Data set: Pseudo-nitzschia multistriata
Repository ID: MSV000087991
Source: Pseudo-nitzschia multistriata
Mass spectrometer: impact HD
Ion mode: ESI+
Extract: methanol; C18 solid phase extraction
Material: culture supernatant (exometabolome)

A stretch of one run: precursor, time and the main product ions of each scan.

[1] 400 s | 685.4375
- 685.4374[1.00]

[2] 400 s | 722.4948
- 685.4366[1.00]
- 551.3258[0.49]
- 495.2612[0.42]
- 607.3904[0.41]
- 663.4548[0.25]
- 686.4393[0.20]
- 552.3297[0.17]
- 608.3926[0.17]
- 496.2650[0.14]
- 664.4583[0.10]
- 439.1961[0.08]
- 609.3962[0.03]
- 553.3322[0.03]

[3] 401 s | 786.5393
- 122.0590[1.00]
- 124.0496[0.39]
- 551.3252[0.17]
- 607.3898[0.16]
- 495.2599[0.13]
- 123.0611[0.10]
- 663.4556[0.09]
- 608.3949[0.08]
- 552.3292[0.06]
- 664.4567[0.05]
- 496.2622[0.05]
- 125.0531[0.03]

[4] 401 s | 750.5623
- 88.0683[1.00]
- 551.3227[0.21]
- 607.3879[0.17]
- 495.2619[0.15]
- 664.4584[0.10]
- 663.4510[0.10]
- 608.3866[0.10]
- 90.0477[0.09]
- 496.2758[0.07]
- 552.3249[0.07]
- 197.0561[0.06]
- 439.1965[0.05]
- 84.0353[0.04]
- 253.1206[0.04]

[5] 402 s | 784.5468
- 122.0588[1.00]
- 124.0498[0.28]
- 607.3901[0.12]
- 551.3275[0.11]
- 495.2592[0.09]
- 123.0613[0.08]
- 663.4518[0.06]
- 608.3931[0.05]
- 118.0857[0.04]

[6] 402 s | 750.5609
- 88.0682[1.00]
- 551.3267[0.28]
- 607.3864[0.22]
- 495.2592[0.16]
- 663.4550[0.16]
- 86.0518[0.12]
- 89.0712[0.10]
- 664.4576[0.09]
- 552.3297[0.09]
- 123.0046[0.07]
- 608.3931[0.07]
- 237.0964[0.07]
- 496.2616[0.07]
- 345.1474[0.06]

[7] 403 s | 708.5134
- 551.3219[1.00]
- 607.3918[0.85]
- 495.2596[0.81]
- 687.4780[0.54]
- 663.4538[0.43]
- 552.3259[0.37]
- 608.3870[0.32]
- 664.4592[0.27]
- 496.2654[0.17]
- 439.1953[0.15]
- 323.1301[0.13]
- 311.1316[0.12]
- 123.0031[0.12]
- 705.3907[0.11]

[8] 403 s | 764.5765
- 102.0867[1.00]
- 495.2633[0.21]
- 607.3890[0.20]
- 551.3287[0.15]
- 663.4548[0.11]
- 223.0770[0.06]
- 552.3271[0.06]
- 100.0692[0.05]
- 195.0723[0.05]
- 664.4503[0.05]
- 123.0038[0.04]
- 271.0970[0.04]
- 179.0393[0.04]
- 251.0675[0.04]

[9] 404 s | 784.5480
- 122.0589[1.00]
- 124.0500[0.24]
- 551.3296[0.10]
- 495.2598[0.10]
- 607.3915[0.09]
- 123.0622[0.07]
- 663.4546[0.06]
- 118.0855[0.04]
- 552.3322[0.04]

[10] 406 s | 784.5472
- 122.0595[1.00]
- 124.0499[0.22]
- 123.0619[0.11]
- 551.3264[0.09]
- 495.2578[0.09]
- 607.3914[0.09]
- 663.4509[0.07]
- 552.3240[0.04]
- 118.0836[0.04]
- 237.0907[0.04]
- 496.2650[0.03]
- 608.3969[0.03]

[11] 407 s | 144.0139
- 112.9900[1.00]
- 121.9285[0.56]
- 144.0143[0.36]
- 111.9828[0.26]
- 125.9995[0.20]
- 131.9252[0.10]
- 84.9671[0.07]
- 123.9274[0.06]
- 80.0042[0.05]
- 113.9827[0.04]

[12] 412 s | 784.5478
- 122.0592[1.00]
- 124.0509[0.16]
- 607.3890[0.12]
- 551.3267[0.08]
- 123.0635[0.08]
- 495.2570[0.05]
- 781.4274[0.05]
- 608.3934[0.04]
- 663.4584[0.04]
- 664.4523[0.04]
- 383.1922[0.03]
- 123.0055[0.03]

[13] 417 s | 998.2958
- 355.0576[1.00]
- 371.0898[0.47]
- 359.0168[0.44]
- 299.0454[0.39]
- 429.0803[0.34]
- 356.0583[0.34]
- 357.0561[0.21]
- 372.0915[0.16]
- 223.0401[0.16]
- 445.1122[0.16]
- 284.9933[0.15]
- 360.0168[0.15]
- 373.0771[0.12]
- 430.0811[0.12]

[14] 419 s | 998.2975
- 355.0578[1.00]
- 371.0907[0.43]
- 359.0172[0.39]
- 299.0450[0.36]
- 429.0816[0.33]
- 356.0591[0.30]
- 357.0563[0.19]
- 372.0924[0.16]
- 223.0408[0.15]
- 284.9922[0.14]
- 445.1129[0.13]
- 360.0175[0.12]
- 430.0823[0.11]
- 373.0760[0.10]

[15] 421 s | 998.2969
- 355.0578[1.00]
- 371.0891[0.40]
- 299.0462[0.37]
- 356.0592[0.37]
- 359.0161[0.36]
- 429.0820[0.33]
- 430.0833[0.18]
- 284.9930[0.18]
- 445.1135[0.17]
- 372.0890[0.15]
- 357.0541[0.14]
- 360.0146[0.13]
- 361.0128[0.11]
- 223.0419[0.11]

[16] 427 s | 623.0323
- 623.0294[1.00]
- 540.0008[0.70]
- 477.9829[0.33]
- 558.0131[0.28]
- 455.9812[0.18]
- 475.9838[0.16]
- 393.9566[0.15]
- 413.9650[0.15]
- 541.0075[0.14]
- 457.9764[0.12]
- 415.9670[0.12]
- 331.9405[0.09]
- 209.0524[0.07]
- 329.9485[0.06]

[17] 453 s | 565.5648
- 310.2967[1.00]
- 282.2623[0.91]
- 311.2996[0.26]
- 299.2892[0.20]
- 327.3227[0.18]
- 283.2653[0.15]
- 281.2801[0.14]
- 309.3097[0.14]
- 123.0045[0.07]
- 565.5693[0.07]
- 328.3220[0.06]
- 300.2934[0.04]
- 209.0517[0.04]
- 124.0491[0.04]

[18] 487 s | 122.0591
- 122.0588[1.00]
- 107.0315[0.34]
- 120.0427[0.21]
- 79.0081[0.18]
- 106.0244[0.15]
- 105.0048[0.07]
- 81.0226[0.05]
- 95.0078[0.05]
- 76.9936[0.05]

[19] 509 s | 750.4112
- 709.3820[1.00]
- 710.3864[0.50]
- 711.3820[0.47]
- 712.3860[0.15]
- 88.0680[0.06]
- 750.4087[0.06]
- 123.0038[0.03]

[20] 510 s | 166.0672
- 124.0496[1.00]
- 125.0548[0.15]
- 83.0149[0.14]
- 107.0194[0.09]
- 121.0504[0.06]
- 119.0399[0.05]

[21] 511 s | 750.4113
- 709.3838[1.00]
- 711.3844[0.49]
- 710.3874[0.45]
- 712.3882[0.14]
- 750.4113[0.07]

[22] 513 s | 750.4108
- 709.3825[1.00]
- 711.3833[0.47]
- 710.3863[0.47]
- 712.3843[0.15]
- 750.4124[0.07]

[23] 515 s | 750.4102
- 709.3821[1.00]
- 710.3857[0.49]
- 711.3826[0.46]
- 712.3872[0.17]
- 750.4128[0.07]
- 88.0679[0.04]

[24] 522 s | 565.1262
- 565.1260[1.00]
- 436.9654[0.06]
- 563.1068[0.03]
- 437.9714[0.02]
- 258.9796[0.02]
- 438.9664[0.01]
- 257.9733[0.01]
- 118.0850[0.01]
- 107.9254[0.01]
- 526.8914[0.01]
- 450.9823[0.01]
- 355.9117[0.01]
- 563.3228[0.01]
- 193.0570[0.01]

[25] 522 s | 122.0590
- 122.0588[1.00]
- 106.0251[0.24]
- 79.0081[0.21]
- 107.0307[0.20]
- 105.0049[0.10]
- 120.0431[0.10]
- 76.9924[0.07]
- 92.0074[0.06]
- 81.0277[0.04]
- 95.0422[0.03]
- 83.0163[0.03]
- 108.0332[0.03]
- 95.0063[0.03]

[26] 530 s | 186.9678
- 104.9516[1.00]
- 164.9596[0.12]
- 162.9615[0.10]
- 107.9116[0.05]

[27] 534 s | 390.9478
- 104.9516[1.00]
- 90.9337[0.28]
- 172.9506[0.27]
- 240.9463[0.22]
- 186.9680[0.19]
- 389.2412[0.14]
- 158.9343[0.07]
- 296.3196[0.05]
- 203.0784[0.05]
- 184.9543[0.05]
- 335.1671[0.05]

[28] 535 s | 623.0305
- 623.0295[1.00]
- 540.0029[0.96]
- 477.9829[0.31]
- 558.0157[0.27]
- 455.9811[0.17]
- 393.9605[0.17]
- 415.9632[0.17]
- 475.9859[0.17]
- 351.9468[0.10]
- 541.0048[0.10]
- 413.9672[0.09]
- 331.9386[0.08]
- 478.9793[0.06]
- 186.9691[0.05]

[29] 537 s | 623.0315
- 623.0324[1.00]
- 540.0023[0.88]
- 477.9831[0.35]
- 558.0151[0.32]
- 393.9638[0.21]
- 475.9869[0.18]
- 413.9669[0.15]
- 455.9814[0.15]
- 541.0073[0.12]
- 331.9404[0.11]
- 415.9643[0.10]
- 457.9751[0.08]
- 351.9470[0.07]
- 373.9502[0.05]

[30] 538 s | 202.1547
- 118.9294[1.00]
- 154.9326[0.34]
- 172.9467[0.32]
- 177.9536[0.25]
- 102.0505[0.19]
- 120.9275[0.19]
- 128.9256[0.16]
- 132.9312[0.15]
- 136.9190[0.14]
- 114.9177[0.12]
- 100.9143[0.11]
- 116.9328[0.10]
- 150.9238[0.09]
- 133.9552[0.09]

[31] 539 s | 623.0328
- 623.0325[1.00]
- 540.0040[0.82]
- 477.9856[0.31]
- 558.0139[0.28]
- 475.9895[0.18]
- 541.0049[0.16]
- 455.9804[0.15]
- 393.9590[0.14]
- 413.9680[0.09]
- 415.9637[0.09]
- 457.9777[0.07]
- 331.9378[0.07]
- 351.9504[0.05]
- 559.0117[0.04]

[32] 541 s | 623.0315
- 623.0327[1.00]
- 540.0026[0.95]
- 558.0143[0.34]
- 477.9839[0.33]
- 475.9884[0.19]
- 393.9588[0.19]
- 455.9803[0.18]
- 415.9637[0.16]
- 413.9667[0.13]
- 541.0067[0.11]
- 331.9392[0.09]
- 351.9473[0.05]
- 289.9224[0.05]
- 478.9818[0.05]

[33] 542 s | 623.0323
- 623.0323[1.00]
- 540.0038[0.94]
- 477.9851[0.34]
- 558.0143[0.28]
- 393.9612[0.18]
- 475.9868[0.18]
- 455.9799[0.16]
- 415.9656[0.12]
- 413.9692[0.12]
- 541.0057[0.11]
- 331.9390[0.10]
- 351.9443[0.07]
- 289.9275[0.06]
- 457.9764[0.06]

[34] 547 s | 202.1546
- 118.9297[1.00]
- 102.0503[0.39]
- 114.9161[0.29]
- 132.9294[0.25]
- 128.9256[0.21]
- 177.9511[0.18]
- 172.9445[0.16]
- 146.9274[0.15]
- 150.9497[0.15]
- 202.1544[0.15]
- 130.9315[0.14]
- 136.9930[0.14]
- 136.9170[0.13]
- 121.9285[0.12]

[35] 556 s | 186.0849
- 186.0846[1.00]
- 140.9795[0.75]
- 163.9997[0.44]
- 138.9843[0.38]
- 122.9663[0.19]
- 145.9856[0.18]
- 96.9650[0.18]
- 181.0020[0.17]
- 82.0198[0.17]
- 60.9366[0.14]
- 118.9292[0.14]
- 116.9344[0.10]
- 136.9974[0.10]
- 120.9704[0.09]

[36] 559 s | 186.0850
- 186.0845[1.00]
- 140.9786[0.45]
- 163.9988[0.42]
- 82.0195[0.20]
- 138.9834[0.19]
- 120.9714[0.15]
- 181.0010[0.14]
- 145.9858[0.12]
- 101.9087[0.10]
- 116.9329[0.09]
- 96.9655[0.08]
- 83.0043[0.07]
- 162.9880[0.07]
- 78.9510[0.07]

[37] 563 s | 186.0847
- 186.0851[1.00]
- 138.9833[0.57]
- 140.9793[0.54]
- 163.9986[0.34]
- 181.0011[0.24]
- 120.9705[0.21]
- 162.9871[0.19]
- 82.0189[0.15]
- 96.9642[0.12]
- 122.9669[0.12]
- 158.9925[0.11]
- 98.9618[0.10]
- 137.0043[0.09]
- 116.9372[0.09]

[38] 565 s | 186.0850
- 186.0847[1.00]
- 138.9841[0.54]
- 140.9797[0.34]
- 163.9984[0.19]
- 181.0029[0.19]
- 82.0197[0.19]
- 162.9872[0.18]
- 120.9707[0.17]
- 102.9553[0.15]
- 145.9859[0.10]
- 96.9656[0.09]
- 100.0340[0.09]
- 137.0038[0.09]
- 122.9654[0.08]

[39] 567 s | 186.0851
- 186.0849[1.00]
- 138.9836[0.56]
- 181.0005[0.31]
- 120.9696[0.31]
- 82.0194[0.28]
- 140.9791[0.25]
- 162.9872[0.18]
- 164.0002[0.16]
- 96.9654[0.15]
- 102.9569[0.10]
- 131.9383[0.08]
- 122.9657[0.06]
- 144.9734[0.06]
- 116.9325[0.06]

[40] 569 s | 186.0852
- 186.0848[1.00]
- 138.9832[0.59]
- 120.9700[0.31]
- 140.9797[0.24]
- 162.9877[0.21]
- 82.0195[0.18]
- 181.0004[0.18]
- 163.9979[0.13]
- 96.9658[0.09]
- 144.9730[0.08]
- 102.9561[0.08]
- 137.0033[0.08]
- 116.9331[0.06]
- 83.0045[0.06]

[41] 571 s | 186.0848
- 186.0851[1.00]
- 138.9842[0.62]
- 181.0009[0.32]
- 140.9798[0.28]
- 120.9699[0.26]
- 82.0194[0.23]
- 163.9992[0.19]
- 162.9867[0.16]
- 102.9555[0.10]
- 100.0337[0.09]
- 137.0038[0.08]
- 118.9900[0.07]
- 96.9655[0.07]
- 144.9728[0.06]

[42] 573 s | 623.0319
- 623.0321[1.00]
- 540.0027[0.86]
- 477.9838[0.33]
- 558.0138[0.27]
- 393.9605[0.18]
- 475.9892[0.18]
- 455.9804[0.18]
- 415.9644[0.13]
- 413.9671[0.12]
- 541.0066[0.12]
- 331.9402[0.10]
- 351.9481[0.07]
- 457.9763[0.05]
- 289.9272[0.05]

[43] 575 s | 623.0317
- 623.0315[1.00]
- 540.0030[0.82]
- 477.9835[0.32]
- 558.0142[0.29]
- 475.9866[0.17]
- 393.9608[0.17]
- 455.9808[0.14]
- 413.9673[0.11]
- 415.9633[0.10]
- 541.0045[0.10]
- 331.9399[0.09]
- 351.9476[0.07]
- 289.9264[0.06]
- 457.9766[0.05]

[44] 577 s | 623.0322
- 623.0316[1.00]
- 540.0029[0.90]
- 477.9828[0.33]
- 558.0137[0.30]
- 475.9884[0.22]
- 393.9607[0.20]
- 455.9813[0.17]
- 413.9675[0.14]
- 415.9638[0.12]
- 541.0068[0.12]
- 331.9400[0.11]
- 351.9476[0.08]
- 289.9264[0.06]
- 457.9765[0.05]

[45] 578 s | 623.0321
- 623.0317[1.00]
- 540.0034[0.92]
- 477.9840[0.35]
- 558.0146[0.31]
- 475.9881[0.21]
- 455.9810[0.18]
- 393.9608[0.18]
- 415.9648[0.13]
- 413.9687[0.12]
- 331.9395[0.10]
- 541.0065[0.09]
- 351.9475[0.06]
- 289.9261[0.06]
- 457.9781[0.05]

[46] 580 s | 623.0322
- 623.0311[1.00]
- 540.0026[0.88]
- 477.9839[0.36]
- 558.0142[0.31]
- 475.9872[0.21]
- 393.9604[0.18]
- 455.9805[0.16]
- 415.9644[0.13]
- 413.9684[0.12]
- 541.0060[0.12]
- 331.9407[0.10]
- 351.9473[0.06]
- 289.9254[0.05]
- 457.9787[0.05]

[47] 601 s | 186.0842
- 186.0847[1.00]
- 138.9845[0.26]
- 82.0204[0.20]
- 180.9990[0.11]
- 162.9874[0.09]
- 120.9683[0.08]
- 116.9342[0.08]
- 140.9786[0.07]
- 102.9538[0.05]
- 144.9739[0.04]
- 83.0030[0.03]
- 156.9373[0.03]
- 118.9899[0.03]
- 137.0011[0.03]
